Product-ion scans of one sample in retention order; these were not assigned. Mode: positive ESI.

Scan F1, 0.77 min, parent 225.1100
[70.066, 463]
[72.082, 449]
[83.086, 335]
[91.888, 328]
[115.886, 334]
[122.097, 712]
[123.044, 381]
[127.039, 788]
[156.975, 900]
[161.945, 400]
[179.991, 304]
[184.961, 363]
[184.970, 1205]
[191.022, 322]
[202.981, 432]
[208.944, 363]
[225.110, 9999]

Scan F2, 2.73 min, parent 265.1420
[71.050, 545]
[81.070, 387]
[85.065, 788]
[91.887, 803]
[93.071, 721]
[95.050, 456]
[97.065, 756]
[99.045, 851]
[107.086, 544]
[108.866, 385]
[109.065, 713]
[119.086, 488]
[121.102, 469]
[123.081, 773]
[125.097, 376]
[128.953, 404]
[133.102, 691]
[137.097, 410]
[145.102, 379]
[149.097, 772]
[155.818, 399]
[189.091, 923]
[191.107, 473]
[201.127, 467]
[247.133, 448]
[249.111, 605]
[249.148, 579]
[265.141, 9999]

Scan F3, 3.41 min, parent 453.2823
[98.028, 716]
[145.102, 659]
[193.867, 675]
[217.752, 720]
[227.127, 745]
[230.945, 744]
[245.138, 779]
[255.120, 731]
[286.319, 872]
[329.925, 809]
[423.353, 775]
[435.273, 1003]
[453.282, 9999]

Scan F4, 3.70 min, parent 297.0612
[55.926, 529]
[59.025, 476]
[70.920, 609]
[71.086, 611]
[91.887, 1157]
[93.070, 766]
[104.015, 712]
[109.102, 815]
[111.116, 593]
[123.873, 618]
[232.927, 749]
[263.066, 701]
[263.096, 862]
[297.061, 9999]

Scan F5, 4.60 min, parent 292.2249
[53.963, 332]
[66.995, 342]
[69.059, 357]
[78.945, 561]
[79.055, 478]
[80.948, 574]
[81.070, 488]
[83.086, 527]
[85.065, 398]
[90.977, 587]
[91.888, 467]
[95.086, 887]
[119.922, 397]
[127.112, 401]
[133.101, 590]
[151.112, 529]
[157.050, 629]
[157.992, 456]
[163.112, 485]
[193.123, 518]
[255.733, 428]
[275.200, 499]
[277.216, 631]
[292.225, 9999]

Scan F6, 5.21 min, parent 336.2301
[52.962, 2778]
[63.030, 2909]
[76.882, 3428]
[80.949, 9999]
[81.019, 4636]
[90.977, 4724]
[127.058, 3277]
[138.984, 3245]
[202.828, 3671]
[233.084, 3301]
[336.232, 5976]

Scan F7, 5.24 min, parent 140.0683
[56.943, 1106]
[70.066, 380]
[72.938, 2134]
[74.097, 6035]
[75.101, 416]
[90.948, 1305]
[95.086, 281]
[98.097, 281]
[98.962, 615]
[108.959, 225]
[111.969, 760]
[112.967, 232]
[113.964, 7441]
[114.089, 479]
[116.972, 2231]
[118.968, 352]
[124.112, 278]
[125.972, 234]
[131.974, 1340]
[140.068, 9999]

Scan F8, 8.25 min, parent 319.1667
[90.977, 1966]
[182.895, 519]
[184.889, 9999]
[252.876, 1310]
[319.167, 8222]

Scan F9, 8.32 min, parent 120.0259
[58.066, 4283]
[59.069, 7858]
[59.074, 6873]
[60.077, 6376]
[62.930, 3415]
[77.946, 3231]
[78.037, 5678]
[79.022, 7858]
[98.008, 4215]
[98.061, 3523]
[103.955, 3634]
[114.980, 6343]
[117.960, 9999]

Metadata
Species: Homo sapiens
Mass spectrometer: Q Exactive
Study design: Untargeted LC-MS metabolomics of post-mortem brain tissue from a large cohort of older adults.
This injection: material: brain tissue
Project: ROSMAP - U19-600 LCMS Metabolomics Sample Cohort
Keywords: brain
Accession: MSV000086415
